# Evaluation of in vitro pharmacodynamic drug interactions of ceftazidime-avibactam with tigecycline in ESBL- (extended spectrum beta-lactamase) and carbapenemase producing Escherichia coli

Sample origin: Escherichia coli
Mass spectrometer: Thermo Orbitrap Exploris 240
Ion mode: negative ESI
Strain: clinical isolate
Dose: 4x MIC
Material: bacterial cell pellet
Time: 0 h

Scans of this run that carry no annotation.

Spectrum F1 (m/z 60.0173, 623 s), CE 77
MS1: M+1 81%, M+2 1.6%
strong (>30%): 60.0173

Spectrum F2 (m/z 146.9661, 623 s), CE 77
strong (>30%): 61.9885
weak (<5%): 45.9935

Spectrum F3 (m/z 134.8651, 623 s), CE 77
strong (>30%): 134.8655
weak (<5%): 47.5285 61.7746 99.9263

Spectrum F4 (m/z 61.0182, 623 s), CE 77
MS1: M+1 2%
strong (>30%): 61.0182

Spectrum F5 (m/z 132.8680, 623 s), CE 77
strong (>30%): 132.8681
weak (<5%): 49.7812 77.7324 112.5174

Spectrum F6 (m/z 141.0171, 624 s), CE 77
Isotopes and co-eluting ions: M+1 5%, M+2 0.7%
strong (>30%): 59.0139

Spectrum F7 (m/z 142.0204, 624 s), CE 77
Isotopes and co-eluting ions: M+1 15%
strong (>30%): 59.0139 60.0172
medium (5-30%): 45.8109 47.4699 53.2324 63.0503 99.1717

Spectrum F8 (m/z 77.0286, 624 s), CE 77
strong (>30%): 77.0286
medium (5-30%): 44.3139 52.8038 65.6994

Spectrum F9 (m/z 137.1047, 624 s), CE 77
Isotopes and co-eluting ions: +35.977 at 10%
strong (>30%): 137.1046
medium (5-30%): 94.9809 95.1223

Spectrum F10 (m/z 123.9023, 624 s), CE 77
strong (>30%): 123.9022
medium (5-30%): 41.1716 60.6022 85.8053 99.1410 99.3058 105.2346

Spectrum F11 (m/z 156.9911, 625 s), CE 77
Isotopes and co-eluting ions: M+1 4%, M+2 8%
strong (>30%): 59.0140
weak (<5%): 51.9531 146.9304

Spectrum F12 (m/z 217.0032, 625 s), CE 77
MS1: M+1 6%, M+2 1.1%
strong (>30%): 59.0139 174.9929
medium (5-30%): 217.0035
weak (<5%): 64.5950 73.5806 95.1561 122.2250

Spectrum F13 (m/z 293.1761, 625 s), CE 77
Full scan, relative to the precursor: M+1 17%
strong (>30%): 220.1477 221.1553 236.1047
medium (5-30%): 90.0276 265.9657

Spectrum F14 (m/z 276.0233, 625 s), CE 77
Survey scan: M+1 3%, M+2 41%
strong (>30%): 168.9934 171.0093 185.0249 229.0140
medium (5-30%): 85.9495 108.9723 147.8630 268.1004

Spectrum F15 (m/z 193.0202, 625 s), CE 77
strong (>30%): 61.9885
medium (5-30%): 63.5435 77.5166 116.5763 148.4823 175.6642

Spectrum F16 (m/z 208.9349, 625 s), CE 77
strong (>30%): 69.3833 79.3599 110.9275 111.9003 171.1666

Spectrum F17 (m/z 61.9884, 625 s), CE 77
strong (>30%): 61.9885
medium (5-30%): 45.9935

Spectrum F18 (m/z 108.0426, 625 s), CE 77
strong (>30%): 77.0287 108.0426
medium (5-30%): 42.7219 44.4358 47.3628 64.1973

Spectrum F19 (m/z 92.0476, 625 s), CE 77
strong (>30%): 65.0147 92.0477
medium (5-30%): 44.0464 47.0251 86.8674

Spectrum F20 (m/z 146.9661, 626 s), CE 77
strong (>30%): 61.9885
weak (<5%): 45.9936

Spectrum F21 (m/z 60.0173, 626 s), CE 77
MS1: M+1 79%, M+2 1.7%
strong (>30%): 60.0173

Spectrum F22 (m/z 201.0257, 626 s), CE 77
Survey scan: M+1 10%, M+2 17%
strong (>30%): 59.0140
medium (5-30%): 201.0260
weak (<5%): 111.0830 146.9237

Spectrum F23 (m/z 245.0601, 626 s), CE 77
strong (>30%): 61.9886 160.0826
medium (5-30%): 98.0632 138.8609 185.8094

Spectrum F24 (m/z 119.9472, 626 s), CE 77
strong (>30%): 61.9885
medium (5-30%): 43.0357 89.0059

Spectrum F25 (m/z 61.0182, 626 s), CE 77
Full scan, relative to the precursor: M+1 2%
strong (>30%): 61.0182

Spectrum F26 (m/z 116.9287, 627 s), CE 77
strong (>30%): 99.9263 116.9287
medium (5-30%): 73.0299

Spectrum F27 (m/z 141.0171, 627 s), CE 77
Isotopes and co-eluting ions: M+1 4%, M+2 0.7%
strong (>30%): 59.0140

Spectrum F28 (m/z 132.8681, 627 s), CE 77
strong (>30%): 132.8681
medium (5-30%): 49.6705
weak (<5%): 57.8547

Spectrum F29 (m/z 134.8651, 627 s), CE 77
strong (>30%): 134.8657
weak (<5%): 41.7697 43.6729 61.3093 72.9236 83.4479 84.3232 102.5100 103.6509 116.6055

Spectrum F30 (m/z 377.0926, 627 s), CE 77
strong (>30%): 62.7827 69.8659 72.5866 85.8617 88.8779 150.4100 160.0828 168.9943

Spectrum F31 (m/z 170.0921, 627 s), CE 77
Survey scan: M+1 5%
strong (>30%): 52.0425 72.0089 107.0506 153.0652

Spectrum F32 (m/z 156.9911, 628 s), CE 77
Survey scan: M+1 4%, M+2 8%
strong (>30%): 59.0139
weak (<5%): 58.9140 112.9239 142.8875

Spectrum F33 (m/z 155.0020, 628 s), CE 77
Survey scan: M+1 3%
strong (>30%): 79.6620

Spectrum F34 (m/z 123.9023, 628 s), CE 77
strong (>30%): 123.9022
medium (5-30%): 43.0084 46.5112 49.5210 94.0307 103.7701

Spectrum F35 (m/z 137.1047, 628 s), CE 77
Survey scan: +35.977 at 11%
strong (>30%): 137.1049
medium (5-30%): 74.0869 76.9708

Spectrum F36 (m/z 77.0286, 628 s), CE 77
strong (>30%): 77.0286
medium (5-30%): 40.3945 43.5687 43.7837 43.8570 44.2514 46.0321 49.9928 50.0664 50.7706 51.2226 51.6958 52.9331 53.6752 54.9544 55.8931 56.1861 57.3430 57.4086 61.8941 64.9013 65.6696 66.0458 66.6104 69.9767 69.9894 70.6342 70.7127

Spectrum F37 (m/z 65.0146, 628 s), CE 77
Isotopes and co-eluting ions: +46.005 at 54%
strong (>30%): 65.0146
medium (5-30%): 56.7769

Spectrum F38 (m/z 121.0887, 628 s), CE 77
strong (>30%): 121.0886
medium (5-30%): 46.7848 89.4523 93.0117 111.6751

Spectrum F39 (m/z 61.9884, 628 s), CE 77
strong (>30%): 61.9885
medium (5-30%): 45.9935

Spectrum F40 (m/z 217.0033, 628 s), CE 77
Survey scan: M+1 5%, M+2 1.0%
strong (>30%): 59.0139
medium (5-30%): 174.9931
weak (<5%): 122.1569 175.8479

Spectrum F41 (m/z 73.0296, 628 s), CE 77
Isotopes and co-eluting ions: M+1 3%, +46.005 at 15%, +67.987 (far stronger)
strong (>30%): 73.0296
weak (<5%): 54.7134

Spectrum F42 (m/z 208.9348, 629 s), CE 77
strong (>30%): 51.6617 80.5292 139.9157 155.0969

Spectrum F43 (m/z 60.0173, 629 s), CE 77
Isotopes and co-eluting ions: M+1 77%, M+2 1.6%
strong (>30%): 60.0173

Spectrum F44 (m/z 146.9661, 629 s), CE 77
strong (>30%): 61.9885
weak (<5%): 45.9936

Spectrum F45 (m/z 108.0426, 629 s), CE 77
strong (>30%): 77.0286 108.0429
medium (5-30%): 44.2685 47.5555 57.2613 87.2076

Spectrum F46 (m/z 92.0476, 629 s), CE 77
strong (>30%): 92.0476
medium (5-30%): 65.0145 65.5640

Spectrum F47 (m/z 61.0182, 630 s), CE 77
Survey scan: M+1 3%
strong (>30%): 61.0181

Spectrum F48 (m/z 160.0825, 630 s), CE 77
strong (>30%): 98.0629 143.0562 160.0826
medium (5-30%): 63.0133 63.9580 70.0402 74.0161 84.0512 85.0595 113.0738 115.0895 142.0719 147.9382

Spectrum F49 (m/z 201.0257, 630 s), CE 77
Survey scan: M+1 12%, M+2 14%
strong (>30%): 59.0139
medium (5-30%): 157.0367
weak (<5%): 52.6063 62.1755 93.4517 96.4732 164.2650 201.0266

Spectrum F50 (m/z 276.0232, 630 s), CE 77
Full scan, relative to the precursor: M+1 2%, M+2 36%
strong (>30%): 168.9930 171.0093 229.0145
medium (5-30%): 85.0594 117.0579 120.8716 185.0257 187.0044 196.9996 226.9981

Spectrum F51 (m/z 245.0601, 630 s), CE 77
strong (>30%): 61.9886 160.0821
medium (5-30%): 69.8981 79.9274 81.9875 111.9240 127.0060 219.9061
